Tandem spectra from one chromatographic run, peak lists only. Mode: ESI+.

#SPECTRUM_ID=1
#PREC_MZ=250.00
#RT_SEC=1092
55.055 [209]
57.070 [228]
65.039 [142]
67.054 [146]
69.070 [132]
71.086 [138]
79.059 [168]
81.077 [194]
89.066 [161]
91.059 [284]
93.074 [125]
95.090 [208]
109.101 [152]
115.054 [120]
149.023 [243]
191.179 [1000]
192.183 [156]
242.248 [159]
$$$$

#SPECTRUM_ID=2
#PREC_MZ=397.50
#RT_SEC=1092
55.055 [129]
57.070 [469]
59.061 [445]
69.070 [123]
71.086 [337]
85.108 [248]
89.066 [1000]
91.060 [143]
114.091 [120]
133.086 [705]
165.091 [144]
177.112 [243]
195.123 [142]
239.149 [164]
271.154 [196]
283.175 [192]
315.180 [187]
329.245 [170]
$$$$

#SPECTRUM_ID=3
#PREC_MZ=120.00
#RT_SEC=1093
53.039 [175]
55.055 [346]
58.029 [266]
58.065 [312]
59.049 [653]
59.073 [201]
65.039 [434]
67.054 [269]
69.070 [176]
79.059 [294]
81.077 [196]
91.059 [397]
93.074 [140]
95.054 [189]
98.988 [1000]
100.079 [582]
105.046 [141]
118.086 [185]
$$$$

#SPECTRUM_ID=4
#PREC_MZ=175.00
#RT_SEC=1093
55.055 [466]
65.039 [799]
69.070 [687]
79.059 [461]
81.077 [426]
83.093 [501]
91.059 [619]
93.074 [770]
95.053 [399]
95.090 [842]
107.087 [854]
109.101 [841]
121.028 [389]
121.101 [1000]
135.117 [971]
149.023 [698]
149.133 [477]
163.039 [494]
$$$$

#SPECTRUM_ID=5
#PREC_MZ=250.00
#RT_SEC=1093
55.055 [223]
57.070 [210]
65.039 [166]
67.054 [179]
69.070 [137]
71.086 [125]
79.059 [177]
81.077 [192]
89.066 [128]
91.059 [311]
93.074 [135]
95.090 [218]
109.101 [163]
115.054 [130]
149.023 [256]
191.179 [1000]
192.183 [147]
242.248 [126]
$$$$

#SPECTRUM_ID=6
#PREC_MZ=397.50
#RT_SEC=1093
55.055 [160]
57.070 [541]
59.061 [517]
69.070 [155]
71.086 [377]
85.108 [266]
89.066 [1000]
91.059 [147]
114.091 [156]
133.086 [756]
165.091 [167]
177.112 [258]
195.123 [152]
239.149 [172]
271.154 [217]
283.175 [193]
315.180 [193]
329.245 [200]
$$$$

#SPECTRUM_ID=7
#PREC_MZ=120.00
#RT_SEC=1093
53.039 [181]
55.055 [347]
58.029 [243]
58.065 [317]
59.049 [641]
59.073 [218]
65.039 [417]
67.054 [278]
69.070 [188]
79.059 [275]
81.077 [181]
91.059 [375]
95.054 [199]
98.988 [1000]
100.079 [488]
105.046 [144]
105.071 [138]
118.086 [179]
$$$$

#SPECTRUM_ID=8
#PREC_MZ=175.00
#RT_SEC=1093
55.055 [524]
65.039 [885]
69.070 [699]
79.059 [502]
81.077 [412]
83.093 [525]
91.059 [660]
93.074 [837]
95.053 [421]
95.090 [857]
107.087 [911]
109.101 [831]
121.028 [422]
121.101 [996]
135.117 [1000]
149.023 [774]
149.133 [507]
163.039 [485]
$$$$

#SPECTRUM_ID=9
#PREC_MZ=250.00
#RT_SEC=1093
55.055 [244]
57.070 [225]
65.039 [162]
67.054 [209]
69.070 [141]
71.086 [126]
79.059 [202]
81.077 [242]
83.093 [117]
89.066 [134]
91.059 [347]
93.074 [135]
95.090 [248]
109.101 [199]
115.054 [131]
149.023 [254]
191.179 [1000]
192.183 [145]
$$$$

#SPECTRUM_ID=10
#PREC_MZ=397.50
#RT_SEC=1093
55.055 [161]
57.070 [531]
59.061 [557]
69.070 [145]
71.086 [369]
85.108 [268]
89.066 [1000]
91.059 [161]
114.091 [171]
133.086 [733]
165.091 [152]
177.112 [269]
195.123 [146]
239.149 [162]
271.154 [209]
283.175 [196]
315.180 [205]
329.245 [176]
$$$$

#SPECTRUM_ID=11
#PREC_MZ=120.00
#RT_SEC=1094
53.039 [159]
55.055 [313]
58.029 [210]
58.065 [306]
59.049 [640]
59.073 [205]
65.039 [403]
67.054 [261]
69.070 [158]
79.059 [259]
81.077 [179]
91.059 [345]
93.074 [132]
95.053 [188]
98.988 [1000]
100.079 [436]
105.046 [121]
118.086 [182]
$$$$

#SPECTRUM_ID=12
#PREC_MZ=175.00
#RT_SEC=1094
55.055 [582]
65.039 [951]
69.070 [719]
79.059 [561]
81.077 [466]
83.093 [605]
91.059 [682]
93.074 [806]
95.090 [912]
107.087 [892]
109.101 [872]
121.028 [481]
121.101 [1000]
135.117 [960]
138.993 [429]
149.023 [916]
149.133 [470]
163.039 [622]
$$$$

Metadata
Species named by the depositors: Air samples (PM2.5)
MS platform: Q Exactive HF-X
Sample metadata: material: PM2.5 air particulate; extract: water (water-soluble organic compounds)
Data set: MCOH LC-Orbitrap HRMS ESI+ WSOC Dataset
MassIVE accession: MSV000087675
